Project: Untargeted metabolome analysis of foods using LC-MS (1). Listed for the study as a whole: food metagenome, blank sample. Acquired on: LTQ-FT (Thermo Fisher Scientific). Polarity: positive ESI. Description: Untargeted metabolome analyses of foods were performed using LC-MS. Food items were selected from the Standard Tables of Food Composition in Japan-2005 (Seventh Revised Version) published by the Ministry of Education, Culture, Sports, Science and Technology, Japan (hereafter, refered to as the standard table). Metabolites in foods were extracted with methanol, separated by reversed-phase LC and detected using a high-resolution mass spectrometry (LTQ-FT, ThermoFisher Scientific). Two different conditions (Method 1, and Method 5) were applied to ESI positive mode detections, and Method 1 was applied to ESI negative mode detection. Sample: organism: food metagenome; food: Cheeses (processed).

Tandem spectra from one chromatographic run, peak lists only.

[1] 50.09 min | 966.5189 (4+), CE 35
strong (>30%): 936.797 929.721
medium (5-30%): 1404.946 1404.090 1130.658 1058.608 1057.587 936.136 903.885 888.399

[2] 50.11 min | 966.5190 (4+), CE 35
strong (>30%): 936.483 929.539
medium (5-30%): 1404.923 1404.247 1403.635 1130.524 1057.570 904.221 903.355 888.161

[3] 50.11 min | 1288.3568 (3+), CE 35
strong (>30%): 1404.375
medium (5-30%): 1980.111 1973.923 1695.558 1631.471 1403.607 1354.676 1058.607 1057.555 888.511

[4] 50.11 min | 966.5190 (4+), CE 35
strong (>30%): 1992.273 1979.614 1968.148 1945.909 1802.577
medium (5-30%): 1980.401 1973.911 1939.929 1930.974 1870.777

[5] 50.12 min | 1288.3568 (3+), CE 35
strong (>30%): 1976.903 1973.491 1958.619
medium (5-30%): 1992.300 1986.585 1960.339 1943.975 1928.171 1896.503 1270.810

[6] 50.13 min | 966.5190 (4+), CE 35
strong (>30%): 1989.657 1404.877 936.778 929.779
medium (5-30%): 1404.045 1057.607 925.240 908.523 903.601 888.339

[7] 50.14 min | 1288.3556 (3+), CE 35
strong (>30%): 1970.461 1893.676
medium (5-30%): 1997.356 1974.415 1956.969 1932.774 1930.459 1894.516 1852.924 1834.833

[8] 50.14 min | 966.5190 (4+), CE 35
strong (>30%): 936.732 929.717
medium (5-30%): 1951.736 1873.288 1404.916 1404.128 1130.823 1057.602 903.569 888.316

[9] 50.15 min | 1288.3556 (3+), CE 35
strong (>30%): 1404.890 1404.116 1057.580
medium (5-30%): 1933.599 1695.940 1395.639 1355.514 1354.617 1058.570 888.335

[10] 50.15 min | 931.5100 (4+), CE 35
strong (>30%): 1965.630 1949.108
medium (5-30%): 1999.826 1996.406 1982.627 1980.705 1979.319 1964.964 1911.034
weak (<5%): 1992.243

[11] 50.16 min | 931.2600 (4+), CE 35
strong (>30%): 1997.888 1990.395
medium (5-30%): 1986.637 1978.597 1976.766 1944.804 1940.737 1858.370 1851.330 888.430

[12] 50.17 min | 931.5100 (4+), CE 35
strong (>30%): 1999.135 1993.747 1990.223 1981.275 1963.061
medium (5-30%): 1988.186 1960.534 1942.910 1918.927 1807.857

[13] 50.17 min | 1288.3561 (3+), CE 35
strong (>30%): 1404.908 1404.106 1057.559
medium (5-30%): 1696.116 1695.275 1395.768 1355.326 1354.521 1058.647 888.802

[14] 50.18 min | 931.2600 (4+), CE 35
strong (>30%): 1976.272 1969.031 1880.743 1737.167
medium (5-30%): 1993.051 1989.296 1971.295 1963.683 1915.399 1887.163

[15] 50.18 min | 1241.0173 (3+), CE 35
strong (>30%): 1966.078 1641.226 1490.658 1314.458 1286.243 1285.641 1202.207 1164.529 1151.701 1131.272

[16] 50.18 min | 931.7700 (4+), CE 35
strong (>30%): 1164.644 901.931
medium (5-30%): 1946.133 1314.504 1229.728 1202.369 1131.743 1094.709 993.927 857.606

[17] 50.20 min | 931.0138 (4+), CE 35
strong (>30%): 1990.053 1979.190 1968.065 1965.668 1954.090 1942.437
medium (5-30%): 1981.805 1969.451 1899.264 1842.555

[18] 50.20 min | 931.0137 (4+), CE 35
strong (>30%): 1999.874 1984.385 1977.177 1948.259 1925.616 1912.570 1094.929 901.870
medium (5-30%): 1990.480 1961.036

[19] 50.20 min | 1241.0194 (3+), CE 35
strong (>30%): 1641.250 1491.003 1460.936 1412.794 1314.389 1285.853 1202.266 1164.427 1151.841 1131.282

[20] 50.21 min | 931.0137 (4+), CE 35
strong (>30%): 1164.606 901.951
medium (5-30%): 1911.342 1314.455 1285.782 1131.265 1094.538 993.958 876.737 857.702

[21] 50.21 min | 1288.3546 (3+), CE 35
strong (>30%): 1404.897 1404.070 1057.543 888.292
medium (5-30%): 1696.006 1395.725 1355.285 1354.565 1058.571 889.139

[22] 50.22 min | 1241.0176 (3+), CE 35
strong (>30%): 1641.484 1490.964 1490.290 1460.937 1412.453 1314.349 1285.888 1202.275 1164.572 1131.313

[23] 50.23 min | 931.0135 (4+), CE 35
strong (>30%): 1164.623 901.986
medium (5-30%): 1997.187 1314.381 1285.878 1229.416 1131.196 1094.606 994.163 876.514

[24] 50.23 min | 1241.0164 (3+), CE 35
strong (>30%): 1998.163 1640.920 1490.485 1412.306 1314.196 1285.618 1202.037 1164.363 1151.800 1131.127

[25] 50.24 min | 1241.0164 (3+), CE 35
strong (>30%): 1641.667 1490.627 1412.542 1314.452 1286.298 1202.338 1164.596 1151.765 1131.704 1131.079

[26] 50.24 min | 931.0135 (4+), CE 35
strong (>30%): 1164.742 902.020
medium (5-30%): 1983.498 1931.020 1929.014 1202.389 1094.649 994.219 876.760 857.708

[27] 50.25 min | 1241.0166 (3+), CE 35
strong (>30%): 1995.703 1988.750 1641.063 1490.291 1460.915 1412.231 1314.298 1285.720 1202.108 1131.220

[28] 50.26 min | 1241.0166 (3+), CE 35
strong (>30%): 1642.077 1641.353 1490.738 1412.975 1314.786 1285.992 1202.339 1164.771 1131.313
medium (5-30%): 1460.902

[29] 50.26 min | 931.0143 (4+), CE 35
strong (>30%): 1164.434 1094.585 902.061
medium (5-30%): 1314.470 1229.539 1165.050 1131.339 1066.810 994.204 876.718

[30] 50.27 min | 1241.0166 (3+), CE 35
strong (>30%): 1641.692 1490.814 1412.537 1314.869 1286.101 1202.641 1165.095 1151.781 1132.219 1131.473

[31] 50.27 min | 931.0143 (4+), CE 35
strong (>30%): 1970.868
medium (5-30%): 1992.977 1980.682 1964.002 1942.625 1931.494 1927.020 1821.111 1405.661 903.023

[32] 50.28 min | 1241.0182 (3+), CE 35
strong (>30%): 1968.533 1641.001 1490.555 1460.929 1412.248 1314.267 1285.767 1202.120 1151.778 1131.201

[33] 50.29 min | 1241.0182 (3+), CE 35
strong (>30%): 1641.981 1641.223 1490.674 1412.492 1314.789 1286.151 1202.352 1164.661 1151.821 1131.352

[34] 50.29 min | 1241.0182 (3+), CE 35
strong (>30%): 1962.596 1642.101 1641.351 1490.789 1412.571 1314.875 1286.373 1202.652 1164.744 1131.469

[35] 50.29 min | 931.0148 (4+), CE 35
strong (>30%): 1164.658 1094.578 901.988
medium (5-30%): 1314.468 1285.947 1229.233 1131.736 994.224 873.749 857.565

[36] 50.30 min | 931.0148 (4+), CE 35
strong (>30%): 1984.781 1978.325 1955.623 1924.441
medium (5-30%): 1959.018 1936.012 1927.785 1917.510 1851.214 901.755

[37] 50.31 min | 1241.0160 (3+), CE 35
strong (>30%): 1641.629 1491.469 1490.790 1412.610 1314.905 1286.778 1286.007 1202.684 1164.877 1131.540

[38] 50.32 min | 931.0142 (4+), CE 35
strong (>30%): 1998.899 1995.746
medium (5-30%): 1997.743 1971.456 1960.278 1952.356 1202.033 1164.260 1094.524 901.719

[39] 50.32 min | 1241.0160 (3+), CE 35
strong (>30%): 1968.304 1949.228
medium (5-30%): 1992.423 1988.867 1983.642 1981.595 1980.911 1951.646 1948.391 1131.027

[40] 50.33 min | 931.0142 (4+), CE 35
strong (>30%): 1164.891 902.203
medium (5-30%): 1314.823 1286.020 1229.536 1131.802 1094.856 994.517 876.584 857.684

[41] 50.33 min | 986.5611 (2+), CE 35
strong (>30%): 1971.260 1960.484 1953.628 1901.539
medium (5-30%): 1921.039 1907.849 1145.675
weak (<5%): 1969.794 1968.040 1046.642

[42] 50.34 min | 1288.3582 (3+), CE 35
strong (>30%): 1992.213 1981.012 1953.962
medium (5-30%): 1989.534 1985.370 1979.037 1972.546 1960.583 1941.544 1895.851

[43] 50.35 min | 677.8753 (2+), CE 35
strong (>30%): 1057.694 893.149 880.647
medium (5-30%): 893.962 886.720 752.927 639.550 613.077 603.307 563.393

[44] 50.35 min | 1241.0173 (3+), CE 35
strong (>30%): 1988.803 1981.112 1885.513
medium (5-30%): 1995.304 1983.668 1979.184 1895.530 1859.862 1843.292 1787.020

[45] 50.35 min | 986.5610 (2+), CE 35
strong (>30%): 1973.584
medium (5-30%): 1971.730 1961.680 1942.463 1935.497 1926.884 1921.314 1814.534
weak (<5%): 1954.684 1819.153

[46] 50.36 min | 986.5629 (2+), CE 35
strong (>30%): 1965.472 1957.807 1946.207 1941.134 1915.567 957.641
medium (5-30%): 1955.062 1951.709 1942.736 924.086

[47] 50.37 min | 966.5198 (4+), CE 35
strong (>30%): 1999.748 1979.723 1924.710 1908.573
medium (5-30%): 1998.781 1974.885 1967.729 1931.858 1930.376 1917.902

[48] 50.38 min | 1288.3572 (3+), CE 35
strong (>30%): 1979.787 1974.598
medium (5-30%): 1999.041 1995.910 1972.526 1969.639 1943.647 1915.917 1816.698 1693.083

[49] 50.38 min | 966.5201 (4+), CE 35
strong (>30%): 1960.609 1930.635 1862.212
medium (5-30%): 1994.165 1992.540 1970.584 1937.381 1774.665
weak (<5%): 1977.504 1969.783

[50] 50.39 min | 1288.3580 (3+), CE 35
strong (>30%): 1995.334 1969.412 1953.653 1942.938 1911.586 1903.442 1889.143 1840.121 1782.756 1270.844

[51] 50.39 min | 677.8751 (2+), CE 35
strong (>30%): 1057.621 880.622
medium (5-30%): 1205.699 1106.587 752.502 716.301 639.461 603.378 475.278 298.139

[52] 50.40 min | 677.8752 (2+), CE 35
strong (>30%): 1057.642 880.527
medium (5-30%): 1205.752 1106.575 752.423 716.342 639.307 603.307 475.316 298.145

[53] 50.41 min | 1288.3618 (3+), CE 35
strong (>30%): 1999.077 1990.915 1985.400 1980.215 1979.175 1967.736 1958.134
medium (5-30%): 1995.887 1989.026 1987.307

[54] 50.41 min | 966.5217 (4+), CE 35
strong (>30%): 1996.490 1984.080 1969.906 1967.246
medium (5-30%): 1998.520 1986.321 1966.317 1924.123 1919.313 1901.284

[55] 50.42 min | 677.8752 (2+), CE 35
strong (>30%): 1057.576 880.548
medium (5-30%): 1205.660 1106.609 752.583 603.356 475.260 298.051
weak (<5%): 1058.588 639.511

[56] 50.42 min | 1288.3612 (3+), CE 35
strong (>30%): 1962.454
medium (5-30%): 1997.217 1993.824 1991.286 1970.186 1959.997 1957.780 1933.193 1930.886 1804.125

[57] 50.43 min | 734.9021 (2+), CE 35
strong (>30%): 978.650 706.544 663.392 652.473
medium (5-30%): 806.383 707.576 638.447 602.982 491.334 326.221

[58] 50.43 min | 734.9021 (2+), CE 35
strong (>30%): 978.661 663.435 652.647
medium (5-30%): 979.623 806.394 706.542 664.445 638.666 603.132 491.269

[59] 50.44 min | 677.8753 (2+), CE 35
strong (>30%): 1057.585 880.552
medium (5-30%): 1205.637 1106.579 752.537 716.297 603.319 475.329 298.113
weak (<5%): 639.422

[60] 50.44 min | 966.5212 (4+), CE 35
strong (>30%): 1998.367 1993.486 1963.893
medium (5-30%): 1989.737 1976.292 1974.308 1971.436 1947.715 1903.118 1871.329
